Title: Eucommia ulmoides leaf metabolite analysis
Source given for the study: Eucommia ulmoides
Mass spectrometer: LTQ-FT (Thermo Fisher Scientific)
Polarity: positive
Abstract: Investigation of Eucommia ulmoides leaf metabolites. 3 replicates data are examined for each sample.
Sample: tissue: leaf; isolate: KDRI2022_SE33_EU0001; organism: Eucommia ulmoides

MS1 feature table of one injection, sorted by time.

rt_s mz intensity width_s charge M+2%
2464 788.438 1.4e4 17 1 -
2466 308.001 5.7e4 16 1 71
2466 709.308 2.7e4 13 1 -
2466 709.328 2.5e4 15 1 -
2466 651.338 1.7e4 13 1 -
2466 793.393 1.7e4 19 1 -
2466 1032.462 1.4e4 13 1 -
2466 741.368 1.4e4 20 1 -
2468 1296.607 4.1e4 9 1 29
2468 669.348 3.7e4 13 1 -
2468 377.042 2.9e4 67 - -
2468 704.353 1.9e4 15 1 -
2470 901.481 1.2e4 21 1 -
2472 679.331 3.9e4 33 1 -
2472 674.376 3.4e4 35 - -
2472 846.432 2.4e4 9 1 -
2472 851.387 2.3e4 9 - -
2472 811.396 2.2e4 11 1 -
2472 851.356 2.0e4 9 1 -
2472 846.401 1.9e4 9 1 -
2472 649.359 1.2e4 9 - -
2475 941.474 5.9e4 21 1 16
2475 235.177 5.9e4 40 - -
2475 620.365 1.4e4 19 1 -
2475 941.414 1.2e4 19 1 -
2477 1020.612 1.3e4 21 - -
2479 308.001 4.7e4 8 - -
2479 625.320 2.7e4 23 1 -
2481 883.470 2.6e4 19 1 -
2481 923.463 1.7e4 18 1 -
2481 918.508 1.4e4 18 1 -
2483 964.514 2.6e4 12 1 -
2483 969.468 1.9e4 9 1 -
2485 811.421 4.4e4 58 - -
2485 379.039 1.7e4 28 1 -
2485 1048.453 1.6e4 10 1 -
2485 1025.568 1.3e4 18 1 -
2487 1048.500 1.3e4 10 - -
2489 952.513 6.3e4 18 1 14
2489 957.469 6.0e4 18 1 12
2489 809.431 3.8e4 20 - -
2489 804.476 3.3e4 22 - -
2489 1296.607 3.2e4 8 1 -
2489 952.453 1.4e4 16 1 -
2489 809.415 1.2e4 16 - -
2493 957.446 1.7e4 16 1 -
2493 774.450 1.4e4 27 - -
2495 805.480 1.9e4 22 1 -
2495 1030.488 1.6e4 33 1 -
2495 779.405 1.5e4 29 1 -
2495 779.380 1.5e4 25 1 -
2495 739.428 1.2e4 25 - -
2497 774.465 6.4e4 13 1 -
2497 597.328 2.0e4 22 1 -
2497 1030.447 1.5e4 31 1 -
2499 1055.549 3.3e4 10 1 -
2499 637.320 2.2e4 21 1 -
2499 691.331 2.2e4 25 - -
2499 632.365 1.2e4 16 - -
2501 1041.562 3.8e4 25 1 17
2503 1048.528 5.7e4 15 1 17
2503 1036.607 4.0e4 25 1 21
2503 311.995 1.4e4 10 - -
2508 593.276 3.4e4 82 - -
2508 811.447 2.0e4 16 1 -
2510 380.032 4.6e4 67 - -
2510 1118.724 2.8e4 226 - -
2510 469.354 2.2e4 91 - -
2510 1123.647 2.2e4 311 - -
2510 236.184 1.8e4 31 - -
2510 925.479 1.4e4 23 1 -
2510 806.492 1.2e4 14 1 -
2512 1044.532 1.9e4 17 1 -
2512 1172.601 1.9e4 12 1 -
2512 934.502 1.6e4 21 1 -
2514 939.458 2.0e4 21 - -
2514 594.280 1.4e4 103 - -
2514 737.373 1.2e4 29 1 -
2516 308.001 4.9e4 19 - -
2516 1052.602 2.7e4 21 1 -
2518 1055.548 1.9e4 11 1 103
2520 790.445 5.4e4 13 1 -
2520 790.418 5.1e4 15 1 11
2520 795.400 5.0e4 13 1 -
2520 795.373 4.4e4 15 1 10
2520 583.312 2.5e4 11 1 -
2520 737.412 1.9e4 15 1 -
2520 395.219 1.7e4 13 - -
2520 311.995 1.4e4 17 - -
2520 397.696 1.4e4 21 - -
2522 755.423 1.5e4 24 1 -
2524 937.479 3.7e4 11 1 13
2524 932.523 3.5e4 20 1 12
2524 874.554 2.7e4 28 1 -
2524 677.365 2.2e4 11 - -
2524 515.322 1.6e4 9 - -
2526 694.369 6.2e4 9 1 -
2526 659.364 4.9e4 11 1 -
2526 699.324 4.7e4 9 1 -
2526 694.389 4.1e4 9 1 -
